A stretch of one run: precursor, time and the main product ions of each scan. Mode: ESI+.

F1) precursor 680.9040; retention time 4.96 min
272.2541 5
319.2446 5
337.2526 7
355.2651 100
356.2665 40
357.2654 7
373.2731 41
374.2170 4
374.2759 7
419.2614 5
428.2646 8
437.7712 8
447.2401 12
465.2543 35
466.2499 4
545.2177 9
546.2215 6
623.3970 5
632.4176 8
633.3777 8
651.3837 5
651.8963 5

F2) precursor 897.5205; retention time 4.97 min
80.9494 4
326.1826 5
431.1120 5
431.2856 9
432.2757 14
446.2071 6
453.2640 17
489.2355 100
490.2345 29
491.2313 31
511.7019 4
545.2098 4
592.1208 5
648.8419 6
677.8670 5
697.3892 5
699.7693 4
856.5378 8
857.5646 7
862.5443 7
869.9114 5
873.5101 5

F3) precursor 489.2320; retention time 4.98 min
80.9456 30
170.0753 13
213.1658 34
241.1980 16
283.1105 13
337.2631 15
355.2631 36
356.2567 22
411.7254 30
429.2312 17
431.2751 68
433.2408 41
433.2824 21
435.2564 12
440.2219 12
447.2401 100
453.2578 37
456.2360 33
465.2513 95
466.2479 13
483.2603 37
489.2310 18

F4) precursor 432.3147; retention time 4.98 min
106.0745 53
121.1019 63
131.0546 59
131.0831 56
174.9790 61
183.1145 60
187.0890 51
187.1546 76
201.1629 100
213.1618 52
229.0810 69
265.0133 53
274.1902 66
288.1138 49
312.8677 72
320.2183 83
355.2655 97
357.0043 68
365.1093 66
409.1891 77
414.2993 82
427.1946 64

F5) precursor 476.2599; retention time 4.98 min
171.0570 8
252.2429 9
258.8503 8
293.0875 10
306.1140 10
324.1138 8
337.2435 9
355.2661 100
356.2721 35
410.8467 9
417.1868 9
425.0942 9
429.2267 17
432.2793 10
433.2734 8
447.2461 47
448.2402 10
459.1847 9
465.2545 57
466.2545 31
467.2546 15
473.3012 11

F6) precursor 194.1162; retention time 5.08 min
83.9289 10
84.9592 12
107.0480 60
108.0519 10
110.0098 11
116.0052 11
119.9064 9
135.0429 100
136.0491 13
140.9539 11
141.9693 13
149.0999 10
150.0584 8
153.9340 8
154.9472 14
183.0343 7
190.0079 7
192.1092 9

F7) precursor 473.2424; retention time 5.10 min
82.9440 47
140.0694 47
148.9796 37
166.9087 41
178.0000 40
195.1223 57
208.0314 42
262.9552 33
293.1978 39
302.3372 36
320.0406 42
343.8031 40
376.1335 40
388.0373 39
397.2729 41
412.4961 34
431.2397 55
431.2740 76
449.2628 100
454.2857 63
460.5543 35
470.8483 34

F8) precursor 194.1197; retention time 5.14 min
90.9044 6
95.0836 5
107.0482 59
116.9305 5
116.9886 5
124.9056 7
132.9025 6
132.9675 6
135.0433 100
136.0460 7
136.9314 8
136.9744 6
139.0070 8
149.0202 6
150.9325 6
152.9046 6
170.9111 6
174.8776 7
179.0215 6
180.0062 7
188.9183 6
192.1448 6

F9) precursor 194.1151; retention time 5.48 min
84.9615 8
85.9454 12
105.0674 7
107.0486 50
108.0525 9
110.0589 10
133.0626 7
135.0434 100
136.0461 8
138.0509 5
141.0424 9
150.9034 9
150.9782 5
154.9415 5
162.9038 11
167.0682 7
170.9134 7
175.9169 10
188.8886 6
189.0442 7
194.1157 7

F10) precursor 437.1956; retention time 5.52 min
100.0485 11
134.9953 12
135.0800 14
165.0361 10
167.0338 11
204.9229 20
237.9238 13
242.0676 11
242.1145 12
249.1920 10
260.8323 10
303.1211 12
305.9999 12
317.0519 12
320.8074 10
328.8098 13
331.2119 14
336.8230 10
338.4035 10
378.1973 12
386.8607 11
437.1967 100

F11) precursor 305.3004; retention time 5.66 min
84.9578 19
91.0529 100
92.0585 21
110.0718 9
136.1133 13
172.9529 14
176.8915 10
181.1068 10
184.8848 11
186.0251 13
186.9070 11
186.9451 16
202.8755 17
210.0497 9
212.2357 87
218.9429 12
225.8284 10
250.0076 12
252.1273 14
261.0829 11
274.9033 12
280.0887 11

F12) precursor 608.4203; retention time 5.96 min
147.1166 2
215.1814 3
243.2097 2
261.1880 2
275.1999 3
321.2609 2
339.2708 5
357.2796 100
358.2842 27
359.2846 4
394.7594 2
403.2660 3
412.2723 3
421.2827 3
431.2461 14
432.2519 4
449.2573 23
450.2583 3
467.2695 11
468.2723 3
608.4240 4

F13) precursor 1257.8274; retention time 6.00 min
473.2401 100
474.2444 22
475.2387 33
476.2389 5
829.5470 2
865.5274 6
866.5370 5
867.5269 2

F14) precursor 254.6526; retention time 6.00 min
80.0583 22
81.0716 32
91.0531 42
93.0689 43
95.0844 45
105.0727 24
107.0864 25
109.0999 40
121.0999 22
123.0374 27
135.1188 21
153.0239 26
161.1337 22
164.0767 24
170.0798 24
171.0883 35
177.0855 92
178.0959 21
207.1210 36
216.1299 27
225.1339 100
234.1370 89

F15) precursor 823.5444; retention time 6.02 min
193.0844 5
357.2804 11
364.0871 6
415.2887 12
426.8964 5
428.2033 6
431.2551 41
432.2588 9
437.1993 8
437.2579 14
447.2497 11
449.2517 30
450.2702 11
467.2721 32
600.3737 11
609.3658 6
619.8990 6
627.8916 16
695.8770 6
702.2574 6
821.4978 8
823.5397 100

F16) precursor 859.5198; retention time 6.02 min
192.0604 9
216.9263 12
357.2754 28
389.2528 9
437.2463 8
457.2327 8
464.1818 8
466.2066 8
471.2346 9
471.7038 10
473.2367 11
475.2316 8
610.4205 8
627.3902 34
627.8926 19
629.8907 18
646.3835 10
656.8782 9
785.9962 8
823.5303 100
824.5267 47
825.5352 25

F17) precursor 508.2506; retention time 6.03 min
121.1025 14
153.0218 12
227.1837 12
275.2051 12
317.7000 14
337.2065 11
362.2191 12
402.1649 17
411.1966 22
413.2366 42
428.4671 14
429.2056 18
431.2452 100
432.2582 17
433.0042 13
446.2076 12
448.6994 15
449.2554 88
450.2594 23
467.2681 51
468.2697 15
501.1406 13

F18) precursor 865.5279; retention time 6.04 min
80.9477 20
129.1012 7
357.2795 7
410.2095 6
431.2473 9
437.2653 16
438.2605 10
439.2126 9
451.2789 12
472.9424 7
473.2375 100
474.2463 38
475.2463 38
476.2990 21
476.8218 8
521.3524 10
599.4601 7
676.3909 7
797.9918 7
825.5690 6
827.5349 7
857.0319 7

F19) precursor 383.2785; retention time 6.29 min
123.0754 4
125.0937 7
132.9932 5
172.9519 4
184.0940 8
184.9790 6
213.0989 4
215.0464 6
215.1853 11
218.0509 5
219.8758 4
234.8922 5
242.9765 9
286.1018 6
295.0714 4
297.8637 5
309.2963 4
312.0452 6
318.1727 5
318.3094 8
381.7168 6
383.2775 100

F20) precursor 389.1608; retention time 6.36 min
91.0508 13
123.1140 6
150.0420 6
158.0396 9
199.0292 6
210.9215 6
211.0239 53
212.0242 12
229.0044 7
229.0322 16
230.0364 11
247.0459 100
249.0409 7
269.0471 8
286.1528 7
287.0563 48
288.0547 15
301.0288 6
305.0708 48
306.0675 7
323.0771 45
325.0586 6

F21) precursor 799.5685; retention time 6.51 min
135.9684 12
175.1444 12
184.0730 100
184.8947 13
185.0805 10
186.0785 9
204.0849 11
226.0232 8
261.1833 9
263.1048 9
264.2773 10
267.1206 8
343.2260 11
344.2245 11
355.2686 39
356.2636 13
374.2772 9
390.7434 9
392.8828 10
526.8058 8
795.5486 11
796.5378 10

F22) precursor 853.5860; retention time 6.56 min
83.0594 7
138.0590 6
184.0759 13
242.9196 8
250.8694 6
305.9788 8
326.9716 6
372.9937 7
389.2559 5
420.0627 5
465.8271 5
516.3347 6
516.6898 7
529.1578 6
623.8946 6
667.6923 5
668.8212 7
735.2918 7
784.2767 8
809.2929 6
836.4312 6
853.5812 100

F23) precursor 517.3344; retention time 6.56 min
114.9605 10
183.9196 14
184.8882 9
198.1304 12
210.1070 10
211.0265 13
221.9628 10
222.9273 10
242.8543 11
273.0916 9
298.9984 16
330.0957 11
339.0605 9
344.9789 13
385.8025 14
394.3609 14
397.9108 10
404.9348 15
421.2709 10
431.2477 10
515.4352 11
517.3354 100

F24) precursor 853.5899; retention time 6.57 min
115.9642 49
164.9251 55
184.0722 78
262.0335 59
272.8629 48
291.9610 77
292.3115 64
314.9046 49
319.2210 100
339.9963 70
385.3496 58
386.2765 72
416.2854 52
433.0322 59
460.7586 58
463.2355 70
502.2108 57
518.2984 62
604.0262 68
655.1596 49
841.2913 58
851.5057 72

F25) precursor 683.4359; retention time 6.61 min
82.9472 4
104.1049 4
162.9132 4
184.8940 8
197.9813 4
264.9293 4
269.8155 4
292.0640 5
315.1935 5
325.7992 4
341.2117 6
355.0706 4
355.2623 5
418.0920 4
487.2496 4
488.3051 5
502.6890 4
547.0029 4
650.1938 4
679.5359 4
681.3615 5
683.4418 100

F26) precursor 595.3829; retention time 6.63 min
79.0525 5
108.9884 8
121.0285 7
171.0690 10
178.1198 5
184.8934 6
189.0710 9
213.0109 6
216.9208 7
265.9399 6
297.1264 7
313.0235 6
343.2216 6
370.3221 7
374.2614 6
411.0081 5
439.2832 6
455.3300 6
483.5889 6
492.7138 6
593.2380 5
595.3843 100

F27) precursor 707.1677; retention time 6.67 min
125.0012 5
184.0740 100
184.1109 5
185.0771 9
217.1279 5
221.0825 6
222.0910 4
225.0649 6
244.0463 5
261.2589 4
285.2332 4
289.0909 4
299.0750 6
346.8029 5
374.9133 5
382.8187 5
438.9238 7
535.3079 5
538.5221 7
546.7274 4
569.0412 4
707.1714 66

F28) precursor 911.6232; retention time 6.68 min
80.9498 6
115.9625 10
140.0742 7
268.0037 7
305.9749 8
317.2040 9
345.2356 8
349.2729 7
353.2655 7
414.8757 8
455.3150 8
501.1793 10
511.2296 6
517.0173 7
614.9711 7
653.4313 8
775.0103 7
836.6664 9
840.3468 6
908.6320 7
909.5621 7
911.6240 100

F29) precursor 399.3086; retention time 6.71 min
115.9610 9
117.9572 18
121.0619 10
151.1078 8
164.1515 12
190.9986 9
229.9212 12
240.2704 12
247.1504 12
256.8824 9
287.1272 10
288.1214 9
298.2724 16
315.1539 8
321.2600 8
333.8174 8
335.2915 10
343.2267 17
351.8231 10
354.2621 9
397.3007 9
399.3076 100

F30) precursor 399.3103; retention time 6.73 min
80.9489 5
85.0648 8
105.0691 6
121.0639 7
128.9517 9
150.9570 6
184.0679 6
203.0359 5
210.9541 5
211.0770 5
252.2706 7
279.0222 5
294.3072 7
298.2719 19
299.2764 11
300.9810 7
313.1582 7
315.1584 5
333.2474 5
343.2239 5
378.6980 8
399.3078 100

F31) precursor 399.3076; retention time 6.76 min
90.0553 5
112.0458 5
143.0530 6
144.9989 5
147.0672 6
155.0858 7
173.0981 7
175.0328 8
184.8920 11
231.9560 5
252.2707 6
257.1155 5
265.2826 7
274.8856 7
279.0956 6
284.8533 5
296.3008 5
325.8584 6
380.3089 6
384.3523 6
397.1790 5
399.3104 100

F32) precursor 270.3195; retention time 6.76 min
83.0900 6
85.1008 4
123.0828 2
134.1098 3
134.9811 3
149.0708 4
184.2084 6
186.2228 36
187.2285 3
191.1068 3
203.9833 3
204.1291 3
219.8765 4
254.2417 4
270.3174 100

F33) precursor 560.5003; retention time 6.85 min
111.0421 11
138.0721 12
157.0710 8
160.9722 8
236.1251 8
256.2615 8
286.9953 9
307.3128 11
313.2723 8
348.9231 8
350.2041 8
417.1379 8
427.2093 10
429.2902 11
468.7928 15
493.1761 10
505.2891 11
515.4670 13
538.3448 10
557.3912 10
558.4551 8
560.4965 100

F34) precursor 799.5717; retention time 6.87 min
86.0979 5
184.0712 69
185.0747 9
207.1431 3
209.1328 3
247.1776 8
287.1999 4
307.8726 4
319.2424 3
337.2610 3
353.2559 3
355.2639 100
356.2682 32
357.2697 3
358.2910 3
373.2701 13
374.2757 8
727.5294 4
728.5417 5
738.5559 3
745.5342 5
764.5585 4

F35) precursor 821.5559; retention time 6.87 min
100.0820 3
124.9995 3
158.0343 6
162.9108 3
184.0737 45
185.0783 6
216.9191 3
242.8586 3
259.1399 3
264.2780 3
281.2316 3
297.1147 4
501.3635 3
528.1904 3
628.6069 3
642.5901 6
642.8265 4
656.6280 6
754.5773 3
755.5139 3
766.5803 7
821.5517 100

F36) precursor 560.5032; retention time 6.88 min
123.1204 8
127.1412 8
146.9944 10
158.9649 10
178.1187 7
182.8963 7
204.0871 8
216.9236 8
226.9493 10
256.2600 7
269.0394 8
289.0712 7
312.3078 11
319.1837 8
322.9620 8
338.9108 9
353.2215 8
371.2657 8
415.2856 8
423.2632 8
461.7649 7
560.5019 100

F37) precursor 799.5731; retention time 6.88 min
86.0999 7
97.1018 4
104.1096 4
124.9986 5
184.0731 100
185.0781 4
200.9555 4
213.1232 4
273.1886 4
295.2387 4
335.1358 3
337.2492 7
355.2631 68
356.2671 23
357.2963 3
373.2736 6
374.2739 8
562.5187 5
709.5306 5
727.5389 5
728.5273 4
764.5649 3

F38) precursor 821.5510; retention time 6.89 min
75.0398 7
115.9628 10
156.0010 5
184.0743 100
184.9833 5
185.0773 6
240.2310 5
295.1498 6
353.8063 5
355.0804 6
361.0325 7
449.2933 6
456.1275 6
503.0843 5
538.5237 5
673.5189 6
736.9903 6
766.5796 9
783.3640 7
817.6716 8
819.0114 6
821.5565 64

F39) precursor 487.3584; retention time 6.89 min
90.9755 7
97.1013 6
103.9861 8
107.0846 5
120.0811 14
184.8967 8
205.0452 5
225.0578 8
226.9510 7
235.8926 5
236.0190 6
239.1895 7
262.9167 6
321.0430 6
371.1389 6
387.3301 6
395.1052 9
414.2190 5
472.2755 6
485.3289 8
485.3943 6
487.3619 100

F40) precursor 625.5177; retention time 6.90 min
269.9401 3
270.2068 5
287.9572 3
290.9419 3
311.2973 6
331.9516 3
341.2411 3
351.9601 3
353.9505 3
382.3329 8
383.3320 3
393.9690 6
455.9998 3
475.9964 5
477.9913 4
478.9941 4
540.0058 17
540.9991 5
558.0139 4
622.0292 100
623.0319 26
623.2253 13

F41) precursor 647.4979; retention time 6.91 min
122.0278 10
124.9746 10
140.9676 9
174.9731 9
204.0870 10
236.1341 12
252.2742 11
264.2702 35
267.1804 9
269.0951 10
282.2783 10
284.9061 10
311.2914 23
312.2933 19
335.1964 39
363.2255 14
382.3290 16
395.2698 13
577.2211 13
601.3490 11
645.5087 12
647.4968 100

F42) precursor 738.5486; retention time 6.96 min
86.0915 2
124.9989 4
165.1001 2
184.0741 55
185.0787 3
199.0887 2
222.1152 2
325.1858 2
450.2784 3
480.2404 3
484.3319 4
558.4848 2
637.4046 2
673.5076 3
691.4965 4
692.4951 2
707.4572 3
735.5242 24
736.4199 2
736.5284 10
736.8183 4
738.5441 100

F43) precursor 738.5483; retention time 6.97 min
98.9820 3
158.9620 2
184.0748 28
185.0773 4
230.9179 2
317.2067 2
320.2614 2
343.0998 2
345.9723 2
362.9350 2
442.0765 2
557.4138 2
673.5121 2
674.4910 2
692.5077 2
693.5063 2
698.9867 2
713.4691 2
735.5244 10
736.4778 5
736.5219 7
738.5486 100

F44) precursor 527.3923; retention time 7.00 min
95.0859 8
133.0686 8
158.9707 5
184.8911 8
189.0091 4
202.0439 5
224.1319 4
258.1086 6
261.0902 5
283.2636 16
295.1626 4
322.9853 6
350.3687 6
357.1434 5
358.9547 4
384.2429 5
398.1569 6
414.2964 5
525.0555 4
525.3582 4
525.4420 5
527.3928 100

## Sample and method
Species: Treponema denticola
Instrument: maXis
Preparation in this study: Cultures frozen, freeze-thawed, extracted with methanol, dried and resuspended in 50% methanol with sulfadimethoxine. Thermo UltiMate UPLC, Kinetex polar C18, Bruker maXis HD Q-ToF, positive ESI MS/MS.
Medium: fecal culture medium with bile salts
Method: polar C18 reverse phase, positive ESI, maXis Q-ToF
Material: bacterial culture
Extract: methanol
Time: 72 h anaerobic incubation
Strain: Treponema denticola ASLM
Study: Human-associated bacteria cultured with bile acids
